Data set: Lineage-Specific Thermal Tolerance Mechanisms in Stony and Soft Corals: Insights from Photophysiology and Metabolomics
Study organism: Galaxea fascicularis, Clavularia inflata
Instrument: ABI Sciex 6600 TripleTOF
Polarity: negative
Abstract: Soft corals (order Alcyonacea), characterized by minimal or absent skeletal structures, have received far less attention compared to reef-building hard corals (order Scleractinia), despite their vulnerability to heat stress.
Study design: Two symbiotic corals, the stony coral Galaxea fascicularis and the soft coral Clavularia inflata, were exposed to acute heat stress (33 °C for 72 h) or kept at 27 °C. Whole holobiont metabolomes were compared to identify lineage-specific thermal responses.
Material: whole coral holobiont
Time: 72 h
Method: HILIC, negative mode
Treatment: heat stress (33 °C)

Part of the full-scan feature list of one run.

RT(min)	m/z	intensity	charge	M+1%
2.74	984.506	2.4e3	-	-
2.74	617.221	2.1e3	-	-
2.74	709.146	1.9e3	-	-
2.74	707.146	1.4e3	1	63
2.75	613.229	2.2e4	1	39
2.75	135.031	2.2e4	1	12
2.75	653.198	1.8e4	1	32
2.75	553.515	5.4e3	-	-
2.75	665.182	3.4e3	-	-
2.75	575.246	3.0e3	-	-
2.75	467.249	2.9e3	-	-
2.75	328.117	1.9e3	-	-
2.76	553.264	1.3e4	1	26
2.76	303.136	4.4e3	-	-
2.76	454.077	3.8e3	-	-
2.76	675.161	3.0e3	-	-
2.76	882.592	2.5e3	-	-
2.76	1150.597	1.6e3	-	-
2.77	452.079	4.9e3	-	-
2.78	645.138	2.0e4	1	53
2.78	541.263	3.0e3	-	-
2.78	579.253	1.8e3	-	-
2.78	669.181	1.6e3	-	-
2.79	574.210	2.5e3	1	42
2.79	674.134	2.1e3	-	-
2.79	359.071	1.9e3	-	-
2.79	343.035	1.8e3	-	-
2.79	197.092	1.6e3	-	-
2.79	390.193	1.5e3	-	-
2.79	1149.595	1.5e3	-	-
2.80	197.963	3.5e3	-	-
2.80	621.172	3.3e3	-	-
2.80	277.154	1.8e3	-	-
2.80	774.524	1.5e3	-	-
2.80	342.238	1.5e3	-	-
2.80	559.230	1.5e3	-	-
2.82	702.454	5.2e3	1	44
2.82	453.329	3.6e3	-	-
2.82	628.416	3.2e3	1	39
2.82	236.092	2.3e3	-	-
2.82	376.132	2.0e3	-	-
2.82	774.329	1.4e3	-	-
2.83	658.167	1.2e4	1	60
2.83	385.221	9.0e3	1	25
2.83	321.092	4.1e3	-	-
2.83	421.195	2.2e3	-	-
2.83	642.386	2.1e3	1	26
2.83	154.933	2.1e3	-	-
2.83	593.233	2.0e3	-	-
2.83	864.601	1.9e3	-	-
2.83	450.296	1.9e3	-	-
2.84	441.305	2.0e3	-	-
2.85	698.519	6.0e3	1	41
2.87	356.981	5.9e3	-	-
2.87	409.983	5.3e3	1	39
2.87	462.986	5.0e3	-	-
2.87	354.983	4.6e3	-	-
2.87	301.981	4.3e3	1	21
2.87	515.988	4.1e3	1	45
2.87	838.000	3.7e3	1	45
2.87	992.555	3.5e3	1	77
2.87	407.986	3.5e3	-	-
2.87	355.982	3.3e3	-	-
2.87	1052.009	3.3e3	1	31
2.87	755.486	3.1e3	1	57
2.87	460.989	3.0e3	-	-
2.87	383.481	2.9e3	-	-
2.87	464.982	2.8e3	-	-
2.87	980.006	2.8e3	-	-
2.87	944.005	2.7e3	-	-
2.87	329.481	2.6e3	-	-
2.87	979.339	2.6e3	-	-
2.87	463.984	2.6e3	-	-
2.87	408.984	2.5e3	-	-
2.87	490.485	2.5e3	-	-
2.87	382.483	2.5e3	-	-
2.87	836.002	2.4e3	1	74
2.87	489.486	2.4e3	-	-
2.87	461.988	2.3e3	-	-
2.87	980.673	2.3e3	-	-
2.87	873.337	2.2e3	-	-
2.87	384.480	2.1e3	-	-
2.87	358.978	2.1e3	-	-
2.87	872.671	2.1e3	-	-
2.87	330.479	2.0e3	-	-
2.87	946.000	2.0e3	-	-
2.87	488.489	2.0e3	-	-
2.87	381.485	2.0e3	-	-
2.87	357.979	2.0e3	-	-
2.87	328.482	2.0e3	-	-
2.87	435.487	1.9e3	-	-
2.87	491.483	1.9e3	-	-
2.87	981.338	1.9e3	-	-
2.87	694.661	1.8e3	-	-
2.87	874.001	1.7e3	-	-
2.87	729.997	1.6e3	-	-
2.87	246.981	1.5e3	-	-
2.87	1051.344	1.5e3	-	-
2.87	1105.009	1.5e3	-	-
2.87	982.003	1.5e3	-	-
2.87	695.326	1.5e3	-	-
2.87	570.987	1.5e3	-	-
2.87	514.991	1.4e3	-	-
2.87	250.975	1.4e3	-	-
2.87	731.334	1.4e3	-	-
2.88	1050.010	1.9e3	-	-
2.90	505.336	1.1e4	1	39
2.90	738.421	6.5e3	1	47
2.90	528.338	4.7e3	-	-
2.90	624.361	3.4e3	1	42
2.90	349.273	2.5e3	-	-
2.90	197.063	1.4e3	-	-
2.91	742.452	1.2e4	1	42
2.91	657.136	6.1e3	1	45
2.91	710.390	3.6e3	1	34
2.91	459.261	3.4e3	-	-
2.91	712.399	2.8e3	-	-
2.91	503.321	2.2e3	-	-
2.91	683.194	2.0e3	-	-
2.91	712.530	2.0e3	-	-
2.91	535.274	1.5e3	-	-
2.92	393.110	4.7e3	-	-
2.92	714.418	4.5e3	-	-
2.92	661.517	2.9e3	-	-
2.93	608.327	7.4e3	1	34
2.93	654.287	7.1e3	1	35
2.93	706.230	6.1e3	-	-
2.93	607.329	6.1e3	-	-
2.93	716.439	5.2e3	-	-
2.93	717.444	3.8e3	1	44
2.93	601.340	3.8e3	-	-
2.93	847.334	3.4e3	1	65
2.93	562.303	3.0e3	-	-
2.93	566.377	2.0e3	-	-
2.93	374.172	1.9e3	-	-
2.93	327.229	1.6e3	-	-
2.93	453.305	1.5e3	-	-
2.93	638.257	1.5e3	-	-
2.94	542.333	2.6e4	1	30
2.94	590.151	1.4e4	1	28
2.94	692.251	1.3e4	1	43
2.94	477.305	1.1e4	-	-
2.94	690.253	9.8e3	1	52
2.94	708.228	6.8e3	1	33
2.94	632.306	4.6e3	1	34
2.94	605.303	4.0e3	-	-
2.94	266.102	3.8e3	-	-
2.94	618.177	3.3e3	1	50
2.94	594.434	2.9e3	1	39
2.94	552.303	2.0e3	-	-
2.94	640.259	1.9e3	1	40
2.94	845.333	1.9e3	1	75
2.94	461.272	1.8e3	-	-
2.94	1158.690	1.6e3	-	-
2.94	652.150	1.4e3	-	-
2.95	492.341	2.0e4	1	25
2.95	316.164	1.2e4	-	-
2.95	1025.669	8.6e3	1	51
2.95	376.184	5.8e3	-	-
2.95	540.317	5.2e3	-	-
2.95	765.427	3.2e3	1	46
2.95	500.309	2.2e3	-	-
2.95	502.291	2.2e3	-	-
2.95	1051.516	2.0e3	-	-
2.95	388.183	1.8e3	-	-
2.95	642.419	1.8e3	-	-
2.95	674.496	1.4e3	-	-
2.96	767.394	1.1e4	-	-
2.96	669.492	1.1e4	1	43
2.96	341.062	4.4e3	-	-
2.96	582.325	4.2e3	-	-
2.96	325.199	2.3e3	-	-
2.96	491.231	1.6e3	-	-
2.96	321.240	1.6e3	-	-
2.97	490.326	1.9e4	1	31
2.97	909.543	1.4e4	1	53
2.97	715.446	8.8e3	-	-
2.97	769.391	6.7e3	1	37
2.97	478.323	6.6e3	-	-
2.97	574.324	6.1e3	-	-
2.97	957.467	5.2e3	1	67
2.97	427.288	4.9e3	-	-
2.97	552.360	4.9e3	1	29
2.97	580.308	4.7e3	-	-
2.97	258.060	4.5e3	-	-
2.97	759.315	4.0e3	-	-
2.97	655.399	3.5e3	1	45
2.97	214.071	2.8e3	-	-
2.97	138.055	2.7e3	-	-
2.97	584.331	2.7e3	-	-
2.97	871.559	2.1e3	-	-
2.97	941.601	2.0e3	-	-
2.97	343.057	2.0e3	-	-
2.97	506.316	2.0e3	-	-
2.97	609.165	1.8e3	-	-
2.97	624.212	1.6e3	-	-
2.98	520.323	4.9e3	1	40
2.98	1180.750	4.0e3	1	76
2.98	1025.513	3.4e3	1	81
2.98	381.188	3.1e3	-	-
2.98	614.390	3.0e3	-	-
2.99	655.475	2.3e4	1	41
2.99	1007.490	8.9e3	1	71
2.99	195.975	5.0e3	-	-
2.99	193.978	3.6e3	-	-
2.99	557.313	3.6e3	-	-
2.99	197.972	3.3e3	-	-
2.99	142.972	3.2e3	-	-
2.99	140.975	3.1e3	-	-
2.99	505.298	2.9e3	-	-
2.99	1123.812	2.2e3	-	-
2.99	538.350	2.2e3	-	-
2.99	498.324	2.2e3	-	-
2.99	610.229	1.9e3	-	-
2.99	516.984	1.7e3	-	-
2.99	1052.003	1.5e3	-	-
3.01	901.597	2.3e4	1	44
3.01	929.630	2.2e4	1	46
3.01	562.227	2.1e4	1	31
3.01	522.263	2.0e4	1	33
3.01	574.209	1.9e4	1	19
3.01	528.301	1.2e4	-	-
3.01	987.571	1.1e4	1	57
3.01	1083.490	1.1e4	1	49
3.01	959.539	9.8e3	1	70
3.01	462.837	8.9e3	1	24
3.01	1081.489	7.4e3	-	-
3.01	512.200	7.0e3	-	-
3.01	503.279	6.6e3	-	-
3.01	881.510	4.9e3	1	43
3.01	883.522	3.5e3	1	50
3.01	354.201	3.2e3	-	-
3.01	985.555	3.1e3	-	-
3.01	457.298	3.0e3	-	-
3.01	400.189	2.9e3	-	-
3.01	578.207	2.9e3	-	-
3.01	491.281	2.8e3	-	-
3.01	538.246	2.8e3	-	-
3.01	887.558	2.5e3	-	-
3.01	445.244	2.4e3	-	-
3.01	634.156	1.8e3	-	-
3.02	1045.514	2.3e4	1	62
3.02	1043.502	1.1e4	1	66
3.02	927.610	8.3e3	1	37
3.02	554.294	7.9e3	1	31
3.02	885.544	5.8e3	1	63
3.02	359.125	3.8e3	-	-
3.02	616.178	3.8e3	-	-
3.02	1147.474	3.2e3	1	64
3.02	504.292	2.5e3	-	-
3.02	460.828	2.4e3	-	-
3.02	855.497	2.0e3	-	-
3.02	857.507	1.9e3	-	-
3.03	369.225	2.5e4	1	22
3.03	337.138	2.1e4	-	-
3.03	556.217	2.1e4	1	44
3.03	1015.475	1.2e4	-	-
3.03	1053.456	1.1e4	-	-
3.03	1055.460	1.1e4	1	56
3.03	987.673	9.5e3	1	55
3.03	405.202	7.5e3	-	-
3.03	355.172	7.0e3	-	-
3.03	899.580	6.7e3	1	75
3.03	520.249	5.9e3	-	-
3.03	200.037	5.6e3	-	-
3.03	329.121	4.9e3	-	-
3.03	624.221	4.5e3	1	44
3.03	572.194	4.3e3	-	-
3.03	474.340	4.0e3	-	-
3.03	536.366	3.6e3	-	-
3.03	433.241	2.9e3	-	-
3.03	181.051	2.8e3	-	-
3.03	612.237	2.5e3	1	53
3.03	628.215	2.4e3	-	-
3.03	475.255	2.3e3	-	-
3.03	1035.482	2.2e3	-	-
3.03	553.298	1.5e3	-	-
3.04	606.325	2.0e4	1	27
3.04	572.376	1.9e4	1	28
3.04	838.553	1.5e4	1	54
3.04	544.302	1.3e4	-	-
3.04	654.248	8.8e3	1	33
3.04	652.250	7.0e3	-	-
3.04	460.279	5.8e3	1	23
3.04	546.304	5.6e3	-	-
3.04	283.091	4.6e3	-	-
3.04	223.071	3.3e3	-	-
3.04	670.226	2.9e3	-	-
3.04	300.037	2.7e3	-	-
3.04	152.936	2.7e3	-	-
3.04	985.646	2.6e3	-	-
3.04	824.573	1.7e3	-	-
3.04	1053.529	1.5e3	-	-
3.05	534.196	2.1e4	1	24
3.05	628.325	1.1e4	-	-
3.05	759.322	7.8e3	-	-
3.05	933.512	7.7e3	-	-
3.05	176.980	5.8e3	-	-
3.05	548.374	5.8e3	-	-
3.05	610.404	5.5e3	-	-
3.05	1149.478	4.2e3	-	-
3.05	178.977	3.7e3	-	-
3.05	550.174	3.5e3	-	-
3.05	611.239	3.4e3	-	-
3.05	836.541	3.0e3	1	45
3.05	609.227	2.9e3	-	-
3.05	618.284	2.8e3	-	-
3.05	616.281	2.8e3	-	-
3.05	447.258	2.2e3	-	-
3.05	254.061	1.7e3	-	-
3.05	1034.474	1.6e3	-	-
3.05	378.201	1.5e3	-	-
3.05	194.955	1.4e3	-	-
3.06	1025.437	2.5e4	1	76
3.06	399.257	1.8e4	-	-
3.06	626.340	1.7e4	1	31
3.06	434.895	1.7e4	1	19
3.06	590.147	1.5e4	1	23
3.06	335.043	1.3e4	-	-
3.06	155.910	1.2e4	-	-
3.06	931.513	1.1e4	-	-
3.06	134.893	1.1e4	-	-
3.06	157.908	9.9e3	-	-
3.06	588.150	9.2e3	-	-
3.06	317.030	9.1e3	-	-
3.06	302.149	8.8e3	1	26
3.06	246.137	8.6e3	-	-
3.06	192.957	6.7e3	-	-
3.06	252.063	5.7e3	-	-
3.06	510.209	4.7e3	-	-
3.06	445.206	4.6e3	-	-
3.06	463.222	3.9e3	-	-
3.06	136.891	3.7e3	-	-
3.06	361.173	3.7e3	-	-
3.06	604.131	3.7e3	-	-
3.06	397.184	3.7e3	-	-
3.06	243.016	3.5e3	-	-
3.06	1003.609	3.3e3	-	-
3.06	404.181	2.9e3	-	-
3.06	497.229	2.8e3	-	-
3.06	360.159	2.2e3	-	-
3.06	334.968	1.7e3	-	-
3.07	578.292	2.5e4	1	39
3.07	594.267	2.0e4	-	-
3.07	945.659	1.9e4	1	52
3.07	367.210	1.3e4	1	19
3.07	602.337	1.2e4	-	-
3.07	434.263	7.0e3	-	-
3.07	570.223	6.9e3	-	-
3.07	182.929	6.9e3	-	-
3.07	917.622	6.0e3	-	-
3.07	957.625	6.0e3	1	48
3.07	610.435	4.4e3	-	-
3.07	430.163	2.9e3	-	-
3.07	580.519	2.5e3	-	-
3.07	702.337	2.5e3	-	-
3.07	649.247	2.2e3	-	-
3.07	327.107	1.6e3	-	-
3.08	301.090	4.9e3	-	-
3.08	522.386	3.7e3	-	-
3.09	71.014	1.6e4	-	-
3.09	229.001	1.6e4	-	-
3.09	724.382	1.5e4	1	38
3.09	213.024	1.5e4	-	-
3.09	603.343	9.6e3	1	62
3.09	664.372	8.1e3	-	-
3.09	592.355	6.8e3	-	-
3.09	1091.754	6.4e3	-	-
3.09	600.323	5.5e3	-	-
3.09	575.334	4.8e3	-	-
3.09	1078.706	4.7e3	-	-
3.09	371.014	3.6e3	-	-
3.09	400.261	2.9e3	-	-
3.09	403.187	2.6e3	-	-
3.09	134.865	2.3e3	-	-
3.09	422.266	1.9e3	-	-
3.10	655.512	1.6e4	1	42
3.10	514.285	9.5e3	1	39
3.10	506.321	9.4e3	-	-
3.10	462.222	9.1e3	-	-
3.10	520.347	6.4e3	-	-
3.10	687.500	5.2e3	-	-
3.10	601.332	5.0e3	-	-
3.10	547.349	4.8e3	-	-
3.10	431.230	4.3e3	-	-
3.10	414.276	4.2e3	-	-
3.10	221.071	3.9e3	-	-
3.10	457.297	3.8e3	-	-
3.10	612.293	3.7e3	-	-
3.10	134.047	3.2e3	-	-
3.10	148.042	3.1e3	-	-
3.10	142.050	2.6e3	-	-
3.10	256.235	2.5e3	-	-
3.10	123.901	2.3e3	-	-
3.10	226.995	1.9e3	-	-
3.10	451.247	1.9e3	-	-
3.10	125.899	1.9e3	-	-
3.10	132.867	1.7e3	-	-
3.10	309.131	1.7e3	-	-
3.10	224.031	1.6e3	-	-
